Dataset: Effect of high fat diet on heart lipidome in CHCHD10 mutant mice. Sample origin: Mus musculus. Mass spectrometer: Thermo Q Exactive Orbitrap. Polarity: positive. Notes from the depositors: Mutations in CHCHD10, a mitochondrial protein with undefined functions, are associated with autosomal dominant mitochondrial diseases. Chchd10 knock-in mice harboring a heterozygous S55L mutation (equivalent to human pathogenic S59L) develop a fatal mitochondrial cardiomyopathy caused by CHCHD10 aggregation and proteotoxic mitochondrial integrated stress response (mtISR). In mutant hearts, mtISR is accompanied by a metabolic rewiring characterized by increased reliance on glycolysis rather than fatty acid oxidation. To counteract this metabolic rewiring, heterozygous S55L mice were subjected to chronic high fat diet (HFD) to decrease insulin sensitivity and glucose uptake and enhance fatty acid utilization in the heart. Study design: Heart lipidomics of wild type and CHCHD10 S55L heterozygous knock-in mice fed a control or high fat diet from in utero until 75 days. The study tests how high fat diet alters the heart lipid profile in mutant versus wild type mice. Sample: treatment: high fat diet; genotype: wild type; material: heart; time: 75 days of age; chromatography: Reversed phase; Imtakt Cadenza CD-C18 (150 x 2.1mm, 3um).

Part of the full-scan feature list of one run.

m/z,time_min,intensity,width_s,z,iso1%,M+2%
676.9996,23.30,3.9e5,16,-,-,-
734.5691,23.30,3.5e5,8,-,-,-
858.7258,23.30,3.4e5,16,-,-,-
759.6364,23.30,3.4e5,16,-,-,-
936.7636,23.30,3.3e5,12,-,-,-
752.5603,23.30,3.2e5,16,-,-,-
637.5567,23.30,3.2e5,16,-,-,-
924.8024,23.30,2.7e5,10,-,-,-
640.5872,23.30,2.7e5,10,-,-,-
808.7016,23.30,2.5e5,6,-,-,-
604.6020,23.30,2.2e5,10,-,-,-
864.7638,23.32,5.1e6,19,1,62,-
920.8252,23.32,3.9e6,14,1,66,22
916.7394,23.32,2.3e6,10,1,65,-
940.7949,23.32,1.2e6,20,1,60,-
1059.8520,23.32,1.0e6,14,-,-,-
895.8143,23.32,9.6e5,11,1,28,-
750.5593,23.32,6.6e5,32,-,-,-
618.5134,23.32,5.2e5,23,-,-,-
651.5343,23.32,4.8e5,19,-,-,-
982.8196,23.32,4.0e5,13,1,70,-
832.8826,23.32,4.0e5,8,-,-,-
636.5551,23.32,3.4e5,14,-,-,-
611.5388,23.32,3.2e5,10,-,-,-
665.4605,23.32,3.0e5,18,-,-,-
933.8304,23.32,2.7e5,17,-,-,-
1070.3471,23.32,2.5e5,11,-,-,-
948.9673,23.32,2.5e5,13,-,-,-
856.7236,23.34,2.0e6,17,-,-,-
870.6955,23.34,1.2e6,7,1,66,19
726.6594,23.34,1.1e6,13,-,-,-
607.5654,23.34,4.9e5,18,-,-,-
802.7639,23.34,4.8e5,11,1,66,-
660.9521,23.34,4.1e5,32,-,-,-
501.4082,23.34,3.0e5,18,-,-,-
1038.8465,23.34,2.8e5,6,-,-,-
996.3281,23.34,2.8e5,15,-,-,-
736.0607,23.34,2.8e5,29,-,-,-
858.4514,23.34,2.5e5,5,-,-,-
639.5738,23.34,2.4e5,13,-,-,-
793.6130,23.34,2.3e5,6,-,-,-
662.5716,23.34,2.3e5,14,-,-,-
942.8086,23.36,1.3e6,25,1,91,-
1046.8524,23.36,4.8e5,11,1,81,-
1044.7987,23.36,4.7e5,8,1,68,-
526.4312,23.36,3.5e5,18,-,-,-
1035.8507,23.36,3.5e5,13,-,-,-
738.0587,23.36,3.2e5,26,-,-,-
821.6624,23.36,3.1e5,11,-,-,-
776.7491,23.36,2.6e5,10,-,-,-
752.6751,23.38,1.9e6,13,-,-,-
912.7626,23.38,1.5e6,8,1,62,-
698.6647,23.38,6.7e5,10,1,60,-
313.2734,23.38,3.8e5,25,-,-,-
768.7431,23.38,3.6e5,11,-,-,-
828.7795,23.38,3.4e5,12,-,-,-
973.7247,23.38,3.4e5,13,1,77,-
772.2733,23.38,3.2e5,22,-,-,-
927.8017,23.38,3.1e5,11,-,-,-
852.7093,23.38,2.7e5,7,-,-,-
836.7686,23.38,2.7e5,31,-,-,-
735.0625,23.38,2.6e5,11,-,-,-
1121.9939,23.38,2.5e5,12,-,-,-
750.6963,23.38,2.5e5,7,-,-,-
415.2109,23.38,2.4e5,26,-,-,-
857.7257,23.40,1.2e6,13,-,-,-
724.6809,23.40,6.8e5,8,1,55,-
738.7318,23.40,6.5e5,11,-,-,-
412.4508,23.40,6.1e5,8,-,-,-
727.6629,23.40,5.0e5,13,-,-,-
896.7129,23.40,4.3e5,7,-,-,-
808.6595,23.40,3.9e5,6,1,77,-
694.7064,23.40,3.2e5,10,-,-,-
550.6283,23.40,3.1e5,25,-,-,-
904.9407,23.40,3.1e5,8,1,65,-
680.4794,23.40,3.0e5,30,-,-,-
878.7802,23.40,2.8e5,12,-,-,-
852.7632,23.40,2.6e5,12,-,-,-
1084.8660,23.42,1.7e6,11,1,84,38
887.7526,23.42,5.1e5,12,-,-,-
847.6782,23.42,4.6e5,14,-,-,-
926.8149,23.42,4.4e5,7,-,-,-
642.6032,23.42,4.0e5,20,-,-,-
910.7854,23.42,3.6e5,8,-,-,-
663.6277,23.42,3.3e5,18,1,56,-
339.3450,23.42,3.1e5,19,-,-,-
878.7272,23.42,2.8e5,10,-,-,-
665.6427,23.42,2.8e5,7,-,-,-
1052.8626,23.42,2.3e5,11,-,-,-
810.7540,23.42,2.3e5,12,-,-,-
754.6503,23.42,2.2e5,6,-,-,-
899.7082,23.44,1.1e6,24,-,-,-
753.6783,23.44,1.0e6,13,-,-,-
1028.8631,23.44,8.9e5,8,1,60,-
936.8031,23.44,7.1e5,5,1,51,-
965.8380,23.44,3.9e5,5,-,-,-
950.8176,23.44,3.7e5,6,1,71,-
965.6980,23.44,3.5e5,16,1,77,-
536.1651,23.44,2.5e5,18,-,-,-
781.6482,23.46,3.2e6,7,1,62,19
897.7602,23.46,2.5e6,11,-,-,-
901.7813,23.46,9.1e5,13,-,-,-
1014.8482,23.46,7.8e5,8,1,64,-
986.8151,23.46,7.1e5,8,1,80,-
848.8064,23.46,4.8e5,6,-,-,-
923.7101,23.46,3.9e5,8,1,75,-
938.8170,23.46,3.7e5,10,-,-,-
1000.8310,23.46,3.3e5,5,-,-,-
570.4571,23.46,3.3e5,22,-,-,-
529.4400,23.46,3.1e5,12,-,-,-
1040.8604,23.46,2.2e5,8,-,-,-
1020.8000,23.48,2.1e6,11,1,77,-
949.7247,23.48,1.2e6,8,1,77,-
904.8039,23.48,5.0e5,5,-,-,-
887.7960,23.48,3.1e5,16,-,-,-
906.8091,23.48,2.6e5,8,-,-,-
912.8027,23.48,2.5e5,14,-,-,-
871.7428,23.50,2.5e6,11,1,25,-
778.6911,23.50,2.1e6,13,1,55,-
1002.9037,23.50,8.6e5,17,1,69,-
1010.8509,23.50,8.0e5,8,-,-,-
962.8717,23.50,5.1e5,22,-,-,-
968.8196,23.50,5.0e5,12,1,80,-
989.8923,23.50,4.3e5,10,-,-,-
930.8240,23.50,3.2e5,6,-,-,-
928.8015,23.50,3.1e5,10,-,-,-
822.7896,23.50,3.1e5,6,-,-,-
935.8457,23.50,2.3e5,17,-,-,-
866.7792,23.52,3.0e6,10,1,54,15
976.8878,23.52,7.9e5,11,1,70,-
515.4241,23.52,4.2e5,16,-,-,-
778.7643,23.52,3.2e5,8,-,-,-
953.8344,23.52,3.0e5,8,-,-,-
804.7070,23.54,1.5e6,14,1,58,-
830.7219,23.54,9.9e5,14,1,63,-
1060.8653,23.54,9.8e5,16,1,64,24
727.5656,23.54,9.7e5,7,-,-,-
984.8352,23.54,6.8e5,11,-,-,-
387.2527,23.54,4.3e5,8,-,-,-
923.8446,23.54,3.7e5,12,-,-,-
545.5081,23.54,3.6e5,8,-,-,-
549.3932,23.54,3.6e5,8,-,-,-
907.7256,23.56,4.3e6,8,1,64,26
671.5028,23.56,2.2e6,8,1,48,-
467.3153,23.56,1.9e6,8,1,24,-
535.3781,23.56,1.8e6,8,1,35,-
645.4873,23.56,1.6e6,8,1,53,-
577.4251,23.56,1.3e6,8,1,45,-
659.5029,23.56,1.2e6,8,1,45,-
739.5655,23.56,1.2e6,8,1,51,-
856.7391,23.56,1.1e6,13,1,61,-
945.8246,23.56,1.1e6,22,-,-,-
399.2524,23.56,1.1e6,8,-,-,-
591.4407,23.56,1.0e6,7,1,43,-
509.3624,23.56,1.0e6,7,-,-,-
889.7675,23.56,7.3e5,13,-,-,-
575.4088,23.56,7.3e5,6,-,-,-
862.7473,23.56,7.0e5,13,-,-,-
752.7484,23.56,6.1e5,10,1,50,-
1011.8540,23.56,5.9e5,7,-,-,-
767.5971,23.56,5.7e5,6,1,75,-
658.6483,23.56,5.1e5,10,-,-,-
1001.7569,23.56,4.5e5,10,-,-,-
331.1900,23.56,4.3e5,7,-,-,-
915.6822,23.56,3.9e5,11,-,-,-
507.3467,23.56,3.8e5,8,-,-,-
951.7981,23.58,5.1e6,7,1,28,-
964.8103,23.58,4.0e6,7,1,81,34
740.6756,23.58,3.3e6,12,1,45,8
936.7779,23.58,2.7e6,7,1,63,-
781.6116,23.58,2.4e6,7,1,47,-
713.5498,23.58,2.2e6,10,1,68,27
603.4403,23.58,2.1e6,8,1,43,-
924.7509,23.58,1.5e6,6,-,-,-
523.3781,23.58,1.3e6,7,1,15,-
901.6471,23.58,1.2e6,8,1,69,-
804.7789,23.58,1.1e6,13,1,48,-
441.2996,23.58,9.8e5,8,-,-,-
455.3153,23.58,9.4e5,8,-,-,-
831.6642,23.58,8.6e5,7,1,55,-
976.8334,23.58,8.0e5,7,-,-,-
685.5183,23.58,6.2e5,5,-,-,-
807.6275,23.58,6.0e5,6,-,-,-
708.7215,23.58,5.8e5,6,-,-,-
1046.8132,23.58,5.7e5,13,-,-,-
667.6170,23.58,5.0e5,6,-,-,-
373.2369,23.58,4.9e5,10,-,-,-
643.4711,23.58,4.0e5,7,-,-,-
975.7391,23.60,1.2e6,8,1,51,-
932.7689,23.60,1.0e6,11,1,52,-
830.7945,23.60,9.4e5,8,1,42,-
906.7560,23.60,8.9e5,8,-,-,-
823.6781,23.60,8.7e5,6,1,52,-
728.5688,23.60,6.0e5,7,-,-,-
395.3669,23.60,5.7e5,8,-,-,-
388.3416,23.62,5.7e5,37,-,-,-
1036.8640,23.62,4.4e5,16,-,-,-
536.1646,23.62,2.5e5,10,-,-,-
1022.8143,23.64,2.8e6,14,1,74,-
865.5530,23.64,2.4e6,8,1,55,-
